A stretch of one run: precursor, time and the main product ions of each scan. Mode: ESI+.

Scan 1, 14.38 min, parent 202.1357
120.0592 100
122.0541 13
133.9727 6
134.0166 9
135.9890 8
146.0627 8
146.0837 8
160.9611 8
161.1039 16
162.9957 7
177.9759 9
184.0756 8
202.1377 65

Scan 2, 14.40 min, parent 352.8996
80.9497 44
82.9446 17
90.9799 16
91.9787 10
97.1000 14
103.0749 10
113.0615 10
124.0452 9
145.0547 6
148.0341 10
158.8883 9
158.9658 8
176.9778 6
186.9905 11
191.0291 9
206.9986 7
216.9225 100
217.0800 7
218.9344 6
219.0025 10
226.8790 7
226.9536 40
227.0921 7
228.0938 7
230.0444 6
230.1373 6
233.9075 7
239.1123 6
257.9099 7
282.9869 10
283.1141 7
291.1541 9
308.9873 9
335.9319 7
338.8887 8
351.1960 13

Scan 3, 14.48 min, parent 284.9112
80.9495 64
82.9422 10
90.9770 19
95.0867 10
107.9698 19
148.0055 11
150.9889 11
158.9645 23
203.8649 10
216.9254 100
217.8877 11
218.8921 8
218.9191 9
225.0134 13
225.9767 11
227.1256 8
227.2585 7
228.8702 11
228.8947 8
232.8617 6
242.9574 8
243.8786 11
259.8943 13
277.9106 10
279.8693 8
279.9004 10
283.1528 21
283.2813 40

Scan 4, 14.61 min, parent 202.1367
82.9458 10
120.0590 64
133.9745 7
135.9900 4
143.9688 6
146.0730 5
158.9832 8
161.0697 6
161.9672 8
186.1073 12
187.9530 8
202.1377 100

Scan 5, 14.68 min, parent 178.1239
91.0522 8
119.0499 16
138.1024 4
138.1712 1
161.0681 2
178.1243 100

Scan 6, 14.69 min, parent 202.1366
102.0934 11
120.0573 53
122.0563 12
128.1443 49
142.1608 8
148.9534 13
151.9871 11
155.9746 33
156.9857 5
159.9688 6
163.1264 7
165.9680 8
169.9447 15
174.9893 16
177.9600 18
178.9574 7
183.9692 7
184.0895 7
185.1031 11
188.9537 9
202.1378 100

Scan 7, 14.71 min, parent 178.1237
115.9828 10
116.9754 5
118.9448 4
119.0502 21
124.0901 5
135.9305 7
150.9675 4
153.9376 3
153.9687 4
171.9698 6
178.1257 100

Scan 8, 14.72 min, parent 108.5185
87.0054 55
88.0052 14
96.0104 32
98.0146 100
100.0097 32
105.0125 12
106.0144 16

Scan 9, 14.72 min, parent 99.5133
78.9999 12
86.9546 4
87.0056 23
88.0049 40
89.0030 7
90.9484 4
93.9124 4
93.9978 4
96.0095 18
96.9445 3
97.0106 100

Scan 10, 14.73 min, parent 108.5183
74.9935 17
77.0042 24
77.9990 15
78.0121 12
86.0067 64
87.0058 92
87.9961 18
89.0108 33
94.0117 21
95.0148 20
95.9360 8
96.0090 83
96.1070 10
97.0105 55
97.9462 11
98.0144 100
98.9539 20
106.0136 15

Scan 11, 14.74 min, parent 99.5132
87.0049 78
88.0038 38
89.0016 3
90.0080 4
90.9471 7
91.0110 3
91.9645 4
92.9486 3
96.0097 47
97.0103 100
98.0074 16

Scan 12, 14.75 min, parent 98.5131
78.0026 5
87.0051 100
88.0053 23
92.0258 4
95.0086 7
96.0110 48
97.0107 43

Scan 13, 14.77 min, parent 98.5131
77.9996 5
86.0080 13
87.0052 100
88.0072 17
95.0133 10
96.0098 97
96.1315 3
97.0109 32

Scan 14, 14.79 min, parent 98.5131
82.9973 4
86.0078 11
87.0049 82
88.0047 6
96.0100 100
97.0088 8

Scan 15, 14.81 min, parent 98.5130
78.0001 7
86.0074 8
87.0048 100
90.9495 3
95.0111 6
96.0101 83
97.0102 5

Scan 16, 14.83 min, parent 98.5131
78.0000 12
86.0085 5
87.0048 94
90.9462 4
95.0136 8
96.0100 100
97.0100 4

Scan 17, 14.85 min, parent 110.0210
78.0000 10
86.0078 10
87.0054 100
95.0123 4
96.0105 58
97.0111 3
98.0151 10
99.0140 37
99.9477 4
105.0149 6
110.0203 5

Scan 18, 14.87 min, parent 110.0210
77.9999 15
86.0082 7
87.0051 100
90.9481 3
95.0125 4
96.0103 65
97.0115 4
98.0159 11
99.0143 37
99.9483 4
105.0154 7

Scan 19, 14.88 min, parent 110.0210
78.0002 15
86.0072 10
87.0053 100
95.0126 6
96.0104 65
98.0155 9
99.0143 27
99.9478 4
105.0148 7
108.0188 4

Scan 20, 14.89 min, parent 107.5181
86.0079 88
88.9524 51
93.0196 100
96.0098 46
96.0247 33

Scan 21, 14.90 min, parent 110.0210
77.9995 10
86.0072 8
87.0050 100
95.0118 5
96.0102 67
98.0154 11
99.0143 34
99.9490 4
105.0158 7
108.0206 3
110.0214 4

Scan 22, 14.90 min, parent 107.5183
84.0160 19
86.0068 100
87.0044 54
94.9992 20
95.0121 53
96.0136 24
96.0294 22

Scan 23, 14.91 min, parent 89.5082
78.0001 9
86.0076 9
87.0049 100

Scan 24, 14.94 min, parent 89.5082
78.0000 9
86.0075 15
87.0052 100

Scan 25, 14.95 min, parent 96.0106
77.0028 4
78.0009 13
86.0079 34
87.0051 100
90.9496 11
94.0677 4
96.0104 36

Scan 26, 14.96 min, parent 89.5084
78.0011 10
86.0081 5
87.0056 100

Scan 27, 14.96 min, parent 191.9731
92.0603 13
109.9953 16
113.9653 31
115.0533 14
116.9871 13
117.0622 14
123.9675 15
125.9876 14
129.0653 13
130.9645 15
131.0012 21
132.9566 41
132.9750 22
134.9731 25
137.1477 12
142.9501 16
148.9719 19
148.9914 24
149.9608 28
150.9384 13
150.9711 100
153.9772 16
154.9666 13
155.9750 31
159.9745 34
162.8808 13
162.9809 21
163.9905 16
164.9858 64
167.0372 16
168.9478 21
170.9111 12
173.9782 16
174.9817 30
179.9870 23
191.9712 23

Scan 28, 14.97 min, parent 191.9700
84.9608 13
92.9035 9
107.9628 9
112.9739 9
116.9125 9
118.9814 15
119.9416 9
121.9546 15
121.9692 12
123.9843 10
131.0033 19
132.9602 22
133.9680 9
141.9591 9
143.9897 13
148.9865 14
149.0980 9
149.9570 20
150.9364 9
150.9703 39
155.9791 12
156.9756 9
158.9401 10
159.9711 9
162.9917 15
164.9874 100
167.0221 11
167.9680 28
170.9747 13
171.9840 18
172.9789 20
173.9477 10
174.9719 9
177.0045 18
179.9721 15
191.9734 47

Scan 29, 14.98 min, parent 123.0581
78.0359 4
81.0526 4
81.9383 8
84.9612 7
89.9474 4
90.9488 36
96.0493 3
97.9508 5
98.0071 3
99.9487 100
100.9478 14
108.9570 6
109.9462 10
111.9691 4
113.9662 48
114.9673 5
115.9448 7
115.9633 3
116.9728 5
117.9603 41
118.9682 4
120.9694 8
123.0561 67

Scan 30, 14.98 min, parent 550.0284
74.9334 5
95.0105 5
115.9606 15
133.9723 20
175.9849 4
258.9222 5
263.8778 4
411.9376 3
453.9453 4
460.7738 4
468.7412 3
473.2964 3
492.5713 3
508.4586 3
517.9611 3
518.0149 4
525.9991 10
526.5004 11
526.9926 100
527.2811 4
527.4474 5
527.4962 30
527.9984 8
529.4941 4
529.9786 3
533.5190 3
533.6138 4
537.5183 13
538.5033 60
538.9993 22
539.3961 5
539.5024 7
539.9319 3
540.5001 3
544.1033 4
544.7897 3

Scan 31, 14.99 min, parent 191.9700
84.9601 16
90.9492 36
102.9488 16
106.9630 10
107.9549 10
118.9660 9
121.0715 10
121.9702 15
122.9626 12
130.9627 13
131.0012 10
131.9745 25
132.9594 73
134.9737 26
136.9532 10
146.9750 11
148.9896 41
149.0127 16
149.9469 15
149.9804 17
150.9682 21
153.9784 13
155.9759 17
159.9639 11
162.9756 14
162.9987 17
164.9873 100
167.0202 10
167.9677 28
168.9789 13
170.9164 10
171.9909 14
173.9842 21
174.9800 14
188.9243 17
191.9726 27

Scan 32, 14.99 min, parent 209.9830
84.9327 12
84.9600 100
85.9640 8
98.9792 8
102.9696 9
115.9548 9
125.9881 39
127.8671 12
131.9759 7
133.9684 8
139.8618 7
140.9573 10
142.9668 6
143.9725 10
145.9696 10
146.9284 9
148.9825 10
149.9378 7
150.9677 8
158.9310 7
160.9141 8
162.0064 22
167.9379 8
168.9342 8
178.8759 8
178.9250 6
187.0080 7
188.9248 27
193.9463 10
193.9704 10
195.1215 11
195.8764 9
197.8920 8
205.0076 13
205.8800 7
206.9520 14

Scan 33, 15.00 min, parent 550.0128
95.0079 4
115.9596 24
131.9748 3
133.9699 20
151.9794 6
167.9371 4
172.0058 4
175.9904 5
185.9487 4
217.0870 4
245.9409 10
246.9230 4
247.9376 8
248.9108 5
250.9159 7
319.9328 9
320.9234 7
321.9294 8
322.0643 3
337.9273 3
414.8922 4
418.0559 3
440.0041 3
448.7992 5
451.8947 4
460.2620 3
470.9698 5
517.9865 5
518.4885 3
523.2203 3
526.4393 4
526.5168 6
526.9943 100
527.4977 23
527.9893 12
538.5016 6

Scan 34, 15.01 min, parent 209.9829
84.9606 100
84.9913 11
89.0604 9
90.9014 9
90.9490 17
100.9446 10
102.9743 19
111.9463 9
117.9787 9
120.9765 9
125.9875 62
128.9798 9
130.9674 21
131.9785 9
132.9614 23
141.9570 8
143.9983 57
145.9720 19
150.9659 9
158.9569 9
159.9731 15
162.0079 9
164.9831 9
180.0274 10
184.0608 8
184.1256 9
184.9898 17
185.9395 11
187.9939 9
189.9651 13
191.9821 12
193.9340 13
195.1354 12
198.9800 11
204.9984 19
208.1125 16

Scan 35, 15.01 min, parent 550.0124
113.9630 4
115.9596 4
133.9719 8
249.9004 3
326.8170 3
501.8852 3
507.7681 4
509.7733 3
510.5009 3
517.2352 4
518.0090 3
519.5081 4
526.5015 7
526.9302 3
526.9940 100
527.4938 32
527.9926 4
529.4971 5
535.9766 5
536.3293 3
537.4952 7
538.0025 8
538.5015 56
539.0059 12
539.5049 11
545.9548 5

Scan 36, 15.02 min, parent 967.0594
232.9287 6
260.8783 6
262.8798 5
271.9214 5
293.9593 5
315.9349 6
324.9270 10
509.7067 5
650.6620 5
667.7599 5
675.6451 5
686.7039 10
689.6461 6
694.7920 6
727.6552 7
751.9600 9
765.1964 8
765.2330 7
765.8879 5
774.6730 7
785.3668 5
786.6327 5
790.5946 7
806.4379 5
808.6599 6
827.6930 5
853.0013 8
877.0931 6
886.6144 6
888.1202 5
888.8687 7
909.0142 6
922.0170 100
922.9953 12
928.4990 6
955.2969 7

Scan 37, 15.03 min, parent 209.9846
82.0676 15
84.9620 91
90.9050 28
90.9538 12
114.9606 16
115.9552 12
125.9884 63
129.0311 12
129.9798 12
130.9662 21
135.9693 12
140.0891 11
143.9994 100
145.9669 12
146.9705 22
149.0601 12
150.9389 11
150.9684 21
153.9852 12
157.9744 14
159.0110 12
162.0095 41
164.9369 14
165.0070 16
168.9262 12
170.9443 11
170.9907 11
172.9986 16
174.9033 12
180.9178 15
180.9832 14
182.9734 13
185.0204 12
196.9773 18
204.9458 17
207.9877 12

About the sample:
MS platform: maXis
Study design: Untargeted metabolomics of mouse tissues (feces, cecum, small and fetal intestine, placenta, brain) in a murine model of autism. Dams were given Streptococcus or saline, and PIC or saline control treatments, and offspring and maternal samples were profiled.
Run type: blank
Study: CalTech murine model autism study
